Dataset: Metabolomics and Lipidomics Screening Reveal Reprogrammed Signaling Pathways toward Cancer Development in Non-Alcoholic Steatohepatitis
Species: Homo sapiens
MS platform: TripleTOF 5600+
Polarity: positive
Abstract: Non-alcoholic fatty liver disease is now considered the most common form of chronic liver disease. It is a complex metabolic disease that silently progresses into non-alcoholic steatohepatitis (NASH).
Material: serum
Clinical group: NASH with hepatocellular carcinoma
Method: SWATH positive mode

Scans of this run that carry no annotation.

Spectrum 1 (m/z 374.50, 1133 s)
strong (>30%): 163.077 199.073 299.163
medium (5-30%): 105.034 149.024 164.080 305.249 323.257 329.247 343.154 347.260 355.288 365.140 365.269

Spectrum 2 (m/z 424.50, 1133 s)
strong (>30%): 399.238 400.249 400.342 401.339 403.218 407.277 408.286 409.290 411.250 417.295 421.221
medium (5-30%): 85.028 389.273 391.289

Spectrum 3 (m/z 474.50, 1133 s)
strong (>30%): 241.072 297.134 371.206 445.123 445.279 445.326 447.345 459.329 461.321 463.342 465.256 465.335 467.265
medium (5-30%): 468.268

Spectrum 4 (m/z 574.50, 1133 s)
strong (>30%): 341.307 517.393 551.408 553.340 554.348 559.382 561.312 563.338 565.336 569.326 570.331 571.344 572.355
medium (5-30%): 562.339

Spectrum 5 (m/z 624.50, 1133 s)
strong (>30%): 341.308 355.069 356.073 583.327 605.389 610.185 611.183 612.180 613.192 616.181 619.383 620.383
medium (5-30%): 601.339 603.398

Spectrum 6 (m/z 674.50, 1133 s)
strong (>30%): 184.073 429.093 616.172 652.422 653.430 654.443 655.323 659.382 661.337 661.417 662.416 663.438 664.454 671.319

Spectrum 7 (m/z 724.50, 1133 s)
strong (>30%): 184.071 701.561 704.423 705.582 706.536 708.475 719.387
medium (5-30%): 703.561 709.463 716.400 717.566 718.554 721.392 722.406

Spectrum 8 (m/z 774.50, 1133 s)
strong (>30%): 184.072 756.539 763.428
medium (5-30%): 752.527 757.542 758.222 758.575 759.554 760.215 760.577 767.556 768.495 769.493 770.517

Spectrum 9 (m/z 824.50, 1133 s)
strong (>30%): 184.074 806.568 807.570 820.516 821.519
medium (5-30%): 803.554 804.550 805.558 807.464 808.459 808.587 809.572 812.525 822.529

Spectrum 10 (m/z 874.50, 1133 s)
strong (>30%): 437.206 674.425 851.488 852.482 857.482 858.570 861.496 863.637 865.555 867.525 868.519 869.568 870.533 871.566

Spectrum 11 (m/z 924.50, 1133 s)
strong (>30%): 467.276 483.240 627.531 901.545 903.288 903.470 905.511 906.417 909.432 913.529 918.471 922.004 922.515 922.606

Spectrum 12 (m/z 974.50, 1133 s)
strong (>30%): 589.323 953.578 956.545 958.155 960.139 960.605 965.377 965.526 966.131 966.571 969.518 970.573 972.142 972.752

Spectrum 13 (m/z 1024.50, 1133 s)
strong (>30%): 521.313 562.316 956.166 1001.488 1002.612 1003.319 1006.839 1008.503 1008.824 1011.045 1013.457 1015.514 1015.631 1019.659

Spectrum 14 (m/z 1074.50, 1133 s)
strong (>30%): 677.247 1051.648 1055.567 1056.583 1057.318 1059.325 1059.577 1061.464 1064.634 1067.643 1068.005 1068.365 1068.652 1070.767

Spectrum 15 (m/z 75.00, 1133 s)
strong (>30%): 59.050
medium (5-30%): 53.003 53.038 55.053 58.071 60.050 61.030 65.038 69.045
weak (<5%): 51.023 54.007 70.066 72.043 72.081

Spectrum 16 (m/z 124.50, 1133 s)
strong (>30%): 58.065 59.049 118.086
medium (5-30%): 59.072 65.040 72.081 73.065 91.054 107.070 108.082 119.088 121.034 121.083 122.097

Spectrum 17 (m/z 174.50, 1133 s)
strong (>30%): 149.021 158.153
medium (5-30%): 77.037 105.032 105.068 115.056 133.063 135.042 135.106 146.072 152.141 162.106 163.038 167.099

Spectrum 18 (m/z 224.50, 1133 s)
strong (>30%): 149.021 159.063 205.160 207.163 217.108 219.176 220.179 222.115
medium (5-30%): 57.070 93.070 129.067 165.057 173.073 177.058

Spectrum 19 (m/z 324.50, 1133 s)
strong (>30%): 91.053 147.079 163.076 240.269 304.299
medium (5-30%): 58.063 105.032 113.059 133.100 241.272 279.232 301.142 305.248 313.236

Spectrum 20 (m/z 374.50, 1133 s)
strong (>30%): 163.076 199.075 299.165
medium (5-30%): 105.033 149.023 164.079 300.169 305.254 329.251 347.258 351.199 355.284 365.140 365.272

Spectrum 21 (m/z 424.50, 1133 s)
strong (>30%): 389.269 399.244 400.251 400.342 401.343 403.315 408.289 409.288 411.253 417.304 421.234
medium (5-30%): 223.166 403.230 419.317

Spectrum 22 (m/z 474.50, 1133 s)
strong (>30%): 241.072 297.135 371.207 417.309 437.322 445.331 457.300 459.330 461.326 463.342 465.250 465.350 467.264
medium (5-30%): 464.333

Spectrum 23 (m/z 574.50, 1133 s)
strong (>30%): 341.303 515.378 517.391 553.403 554.347 555.343 556.370 561.326 562.344 563.329 565.328 569.314 571.332 572.356

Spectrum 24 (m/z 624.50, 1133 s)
strong (>30%): 341.306 355.069 583.324 610.185 611.185 612.179 616.174 619.382 620.391 621.387
medium (5-30%): 342.309 605.372 608.394 617.174

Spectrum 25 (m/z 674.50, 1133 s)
strong (>30%): 184.073 429.088 616.171 652.431 653.405 654.448 655.317 657.364 659.382 661.346 661.407 663.415 664.449 665.432

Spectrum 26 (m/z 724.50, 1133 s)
strong (>30%): 184.072
medium (5-30%): 701.563 703.565 705.428 708.494 709.379 709.452 711.395 714.375 716.504 717.534 718.553 719.389 720.408

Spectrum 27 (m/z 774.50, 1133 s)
strong (>30%): 184.073 756.549 757.547 763.424
medium (5-30%): 754.503 758.228 759.222 760.234 761.235 762.536 768.520 769.485 771.534 772.523

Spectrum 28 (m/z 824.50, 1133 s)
strong (>30%): 184.073 806.573 807.454 807.565 820.534
medium (5-30%): 437.208 785.471 804.554 805.547 808.558 812.529 818.511 819.526 821.533

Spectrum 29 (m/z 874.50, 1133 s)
strong (>30%): 421.221 437.200 467.257 580.545 729.423 851.487 852.475 852.789 854.467 855.516 856.495 862.518 864.590 870.536

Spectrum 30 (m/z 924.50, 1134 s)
strong (>30%): 627.535 870.234 902.491 905.499 906.486 907.519 910.583 911.564 912.211 912.542 913.600 918.596 920.526 922.596

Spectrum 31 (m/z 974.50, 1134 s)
strong (>30%): 557.227 583.318 953.522 954.610 956.223 958.448 958.535 960.469 961.554 962.599 963.535 965.341 966.652 971.335

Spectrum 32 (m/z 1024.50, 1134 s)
strong (>30%): 616.163 677.255 1000.588 1003.410 1003.668 1004.445 1007.654 1011.658 1012.622 1015.610 1017.623 1018.910 1019.568 1020.479

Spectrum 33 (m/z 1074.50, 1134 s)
strong (>30%): 1047.231 1053.586 1054.605 1054.896 1056.299 1058.286 1060.607 1061.490 1062.706 1066.632 1066.780 1069.922 1071.650 1072.485

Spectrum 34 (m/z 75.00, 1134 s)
strong (>30%): 59.048
medium (5-30%): 53.000 60.048 61.031 69.042
weak (<5%): 51.022 53.038 58.029 58.999 60.079 70.062 72.043 72.081 73.065

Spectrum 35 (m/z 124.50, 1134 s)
strong (>30%): 58.065 59.049 118.086
medium (5-30%): 59.073 65.040 72.082 73.064 77.037 91.056 107.076 115.055 119.091 121.028 122.098

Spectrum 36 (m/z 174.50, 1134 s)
strong (>30%): 149.020 158.152
medium (5-30%): 77.037 102.087 105.031 135.041 135.101 143.071 157.090 159.154 162.108 163.035 164.104 170.094

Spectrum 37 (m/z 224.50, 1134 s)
strong (>30%): 149.023 205.158
medium (5-30%): 91.053 141.000 145.101 159.066 159.117 161.098 165.056 177.127 207.170 214.088 219.173 220.179

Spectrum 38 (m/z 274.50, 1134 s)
strong (>30%): 149.023
medium (5-30%): 150.024 205.086 256.298 270.280
weak (<5%): 57.070 121.028 129.057 161.094 185.117 201.045 257.302 267.196 270.316

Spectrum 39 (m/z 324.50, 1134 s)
strong (>30%): 91.052 163.074 240.269 304.303
medium (5-30%): 58.064 105.032 112.895 147.080 241.272 301.145 305.253 313.239 317.114 319.237

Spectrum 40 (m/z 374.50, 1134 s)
strong (>30%): 163.073 199.072 299.161 347.252 365.133
medium (5-30%): 105.033 149.021 164.078 300.165 305.242 329.243 351.193 355.286 365.269

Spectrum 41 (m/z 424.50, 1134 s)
strong (>30%): 85.028 389.268 399.245 400.341 401.342 403.224 408.287 409.290 411.251 419.318 421.229
medium (5-30%): 391.286 410.306 415.248

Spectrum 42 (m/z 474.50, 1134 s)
strong (>30%): 241.072 297.136 341.018 371.211 417.299 445.331 447.344 459.324 461.324 463.340 464.329 465.251 467.265 468.264

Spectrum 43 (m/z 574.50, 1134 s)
strong (>30%): 341.304 517.386 554.353 557.371 559.312 561.312 563.330 565.312 566.333 567.330 569.327 571.338 572.344
medium (5-30%): 553.334

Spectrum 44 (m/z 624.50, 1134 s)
strong (>30%): 341.304 355.068 583.323 601.332 608.401 610.182 611.182 612.179 616.172 619.380 620.416 621.382
medium (5-30%): 605.353 617.382

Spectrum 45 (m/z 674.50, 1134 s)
strong (>30%): 184.073 227.199 429.093 616.174 654.436 655.444 658.377 659.345 661.318 662.457 664.455 665.395 665.454 671.412

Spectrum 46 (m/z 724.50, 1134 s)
strong (>30%): 184.073 708.487 716.513 717.552 719.414 720.412 722.524
medium (5-30%): 701.358 702.397 702.581 703.435 705.364 705.503 719.620

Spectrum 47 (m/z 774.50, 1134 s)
strong (>30%): 184.073 756.544 758.550
medium (5-30%): 755.500 757.560 758.222 758.464 759.225 760.221 763.432 764.562 768.499 769.503 770.532

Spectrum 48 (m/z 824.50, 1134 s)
strong (>30%): 806.573 807.567 821.531
medium (5-30%): 184.074 677.241 765.267 803.442 804.556 805.578 807.443 808.581 815.387 817.649 820.518

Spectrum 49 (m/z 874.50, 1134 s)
strong (>30%): 437.213 851.461 851.535 851.792 852.461 853.479 853.610 855.519 860.518 861.507 863.555 867.426 869.525 871.645

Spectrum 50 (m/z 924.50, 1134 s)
strong (>30%): 467.262 483.235 627.533 768.366 812.288 823.321 902.536 904.585 909.533 910.596 913.559 916.543 921.638 922.532

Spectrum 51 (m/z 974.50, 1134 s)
strong (>30%): 532.274 690.383 918.176 951.476 951.849 953.055 956.568 958.701 959.451 959.601 960.796 965.499 971.423 971.498

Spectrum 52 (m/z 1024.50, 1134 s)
strong (>30%): 522.188 1005.539 1006.884 1007.232 1007.592 1009.565 1011.393 1011.576 1012.466 1017.564 1018.375 1019.552 1019.749 1021.565

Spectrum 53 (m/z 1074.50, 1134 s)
strong (>30%): 1051.517 1051.808 1055.612 1056.419 1056.702 1061.519 1063.623 1065.584 1068.591 1068.691 1069.479 1070.322 1072.476 1072.621

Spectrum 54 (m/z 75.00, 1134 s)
strong (>30%): 59.048
medium (5-30%): 51.021 53.001 53.037 58.028 60.047 60.080 61.029 69.043 72.080 73.065
weak (<5%): 55.053 65.038 70.063

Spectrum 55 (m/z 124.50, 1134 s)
strong (>30%): 58.063 59.048 118.085
medium (5-30%): 55.053 59.070 65.038 72.082 73.063 77.036 95.083 108.078 119.089 121.029 122.092

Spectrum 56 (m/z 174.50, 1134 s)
strong (>30%): 135.044 149.024 158.153
medium (5-30%): 105.071 107.050 118.066 121.026 131.080 151.046 158.098 162.110 163.040 163.072 170.095

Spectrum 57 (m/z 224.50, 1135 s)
strong (>30%): 149.022 205.157
medium (5-30%): 73.062 93.068 131.096 133.099 145.103 159.062 177.126 206.163 207.166 215.155 217.106 220.179

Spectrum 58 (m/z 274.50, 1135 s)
strong (>30%): 149.023
medium (5-30%): 57.070 150.025 185.118 205.085 256.297 259.195 267.193
weak (<5%): 121.027 129.053 201.046 263.235 270.280 270.312

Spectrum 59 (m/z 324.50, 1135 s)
strong (>30%): 91.055 147.081 163.075 240.268 304.300
medium (5-30%): 58.065 105.034 111.115 131.081 241.270 279.232 305.258 313.237 317.116

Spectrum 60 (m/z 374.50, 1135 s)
strong (>30%): 149.024 163.075 199.074 299.162 329.247
medium (5-30%): 105.034 305.248 317.251 341.266 347.256 349.290 355.286 365.136 365.268

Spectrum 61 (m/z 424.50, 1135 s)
strong (>30%): 85.028 389.270 391.283 399.245 400.340 401.338 409.289 411.249 421.231
medium (5-30%): 393.303 400.253 403.322 408.281 419.311

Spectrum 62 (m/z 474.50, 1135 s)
strong (>30%): 241.073 297.136 341.017 371.206 443.309 445.125 445.332 457.292 459.338 461.327 463.340 464.352 465.254 467.263

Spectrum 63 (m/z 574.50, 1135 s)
strong (>30%): 341.305 554.352 555.351 558.365 559.364 561.312 563.339 565.307 566.353 569.323 569.425 571.333
medium (5-30%): 553.402 557.292

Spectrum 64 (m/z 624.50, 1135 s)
strong (>30%): 341.305 355.068 583.325 610.184 611.187 612.189 615.409 616.173 619.383 620.408 621.405
medium (5-30%): 342.308 603.375 613.190

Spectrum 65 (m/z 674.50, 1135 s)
strong (>30%): 184.075 429.095 616.172 654.452 655.341 659.399 661.405 663.420 664.445 665.454 669.419
medium (5-30%): 585.370 657.382 666.497

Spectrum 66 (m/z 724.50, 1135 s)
strong (>30%): 184.075 702.430 703.576 707.426 708.494 710.427 715.426 719.395 720.394
medium (5-30%): 704.569 714.470 716.488 718.529 721.422

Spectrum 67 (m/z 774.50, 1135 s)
strong (>30%): 184.073 756.549 757.554
medium (5-30%): 752.505 754.521 758.230 758.572 759.541 760.205 763.417 766.538 767.576 769.530 770.520

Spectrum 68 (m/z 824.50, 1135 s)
strong (>30%): 184.072 806.561 807.568 808.550 820.518
medium (5-30%): 801.572 803.382 804.555 807.498 809.462 813.363 815.548 818.467 821.524

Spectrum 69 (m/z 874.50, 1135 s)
strong (>30%): 577.510 676.406 678.394 793.526 850.564 851.474 855.490 856.525 858.555 862.484 864.622 867.545 870.557 872.520

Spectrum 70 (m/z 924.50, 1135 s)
strong (>30%): 483.249 812.276 826.235 842.258 852.279 901.580 908.474 909.620 911.428 914.524 915.520 920.550 922.546 924.506

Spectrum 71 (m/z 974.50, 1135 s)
strong (>30%): 677.243 690.392 952.448 957.543 959.615 961.553 962.463 966.035 966.661 968.455 969.508 970.051 971.379 971.541

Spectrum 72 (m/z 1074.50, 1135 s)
strong (>30%): 1053.568 1057.679 1059.867 1060.961 1061.610 1063.566 1064.495 1065.677 1066.591 1067.600 1068.536 1069.680 1072.340 1072.459

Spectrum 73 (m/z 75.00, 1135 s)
strong (>30%): 59.050
medium (5-30%): 53.003 53.038 54.007 58.063 60.051 61.030 69.045 70.066 72.080
weak (<5%): 51.022 52.031 60.081 70.044

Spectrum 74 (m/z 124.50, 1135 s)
strong (>30%): 58.065 59.049 118.086
medium (5-30%): 59.072 65.038 72.079 73.064 77.039 91.053 100.076 108.080 117.086 121.030 122.096

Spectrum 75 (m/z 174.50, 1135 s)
strong (>30%): 135.045 149.025 158.155 162.112
medium (5-30%): 102.093 105.032 105.069 107.052 130.069 133.065 135.108 158.094 170.095 171.146

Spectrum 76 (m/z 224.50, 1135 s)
strong (>30%): 149.024 159.067 205.161 206.167 207.171 217.110 220.186
medium (5-30%): 135.118 155.066 161.096 165.056 177.057 219.174 222.111

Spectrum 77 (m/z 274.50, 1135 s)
strong (>30%): 149.023
medium (5-30%): 129.054 150.027 185.116 205.086 256.301 259.191
weak (<5%): 57.069 95.083 121.029 151.111 201.044 270.280 270.313

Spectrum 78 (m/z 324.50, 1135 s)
strong (>30%): 91.053 163.076 240.268
medium (5-30%): 58.064 112.895 147.078 149.024 241.273 301.147 304.301 305.247 313.240 317.114 317.209

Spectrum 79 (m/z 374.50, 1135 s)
strong (>30%): 149.023 163.076 199.074 299.164 329.248
medium (5-30%): 105.034 305.248 323.259 341.264 347.260 351.195 355.283 365.137 365.272

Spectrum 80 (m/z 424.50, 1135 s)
strong (>30%): 85.029 389.268 399.247 400.343 401.339 403.322 408.288 409.294 411.253 411.319 417.298 419.316 421.234
medium (5-30%): 407.278

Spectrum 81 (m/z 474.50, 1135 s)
strong (>30%): 241.072 297.135 371.206 417.302 437.326 445.121 445.283 445.324 457.290 459.329 461.322 463.340 465.244 467.263

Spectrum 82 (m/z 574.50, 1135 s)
strong (>30%): 341.304 517.388 553.349 554.345 561.317 563.334 565.331 569.323 571.336
medium (5-30%): 551.364 555.356 559.373 560.315 570.330

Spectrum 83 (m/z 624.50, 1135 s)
strong (>30%): 341.307 355.074 583.328 610.186 611.185 612.183 616.178 619.379 620.412 621.394
medium (5-30%): 584.323 601.338 607.367 617.372

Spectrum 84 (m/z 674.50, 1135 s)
strong (>30%): 184.075 616.175 617.183 653.432 654.434 657.355 659.387 660.398 661.336 663.409 664.451 665.436
medium (5-30%): 429.086 650.394

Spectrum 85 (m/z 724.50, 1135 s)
strong (>30%): 184.074 716.479 719.401 720.439
medium (5-30%): 701.408 702.420 703.419 703.581 704.431 705.421 707.296 708.473 711.387 717.560

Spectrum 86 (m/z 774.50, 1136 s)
strong (>30%): 184.072 756.550 757.540
medium (5-30%): 752.496 758.228 758.535 759.230 760.226 760.594 763.415 765.544 767.551 768.542 770.511

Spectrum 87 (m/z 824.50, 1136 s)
strong (>30%): 184.072 806.570 807.570 820.526
medium (5-30%): 804.542 807.454 808.574 809.554 812.540 813.522 816.573 817.572 821.528 822.523

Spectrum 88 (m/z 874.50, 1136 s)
strong (>30%): 577.518 603.539 762.445 851.474 852.583 854.456 855.509 856.516 859.526 860.490 862.482 863.469 866.442 872.543

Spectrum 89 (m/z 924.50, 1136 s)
strong (>30%): 676.403 808.287 902.513 905.522 906.495 907.419 907.552 908.249 913.560 914.493 915.514 917.641 921.997 922.570

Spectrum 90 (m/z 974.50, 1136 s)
strong (>30%): 519.187 692.373 950.545 953.465 958.593 959.521 960.165 960.525 962.589 964.487 965.563 968.424 968.541 971.642

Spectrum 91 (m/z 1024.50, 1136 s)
strong (>30%): 1002.470 1003.879 1005.118 1005.596 1006.489 1006.632 1007.577 1008.603 1011.599 1014.754 1017.554 1019.384 1020.615 1021.547
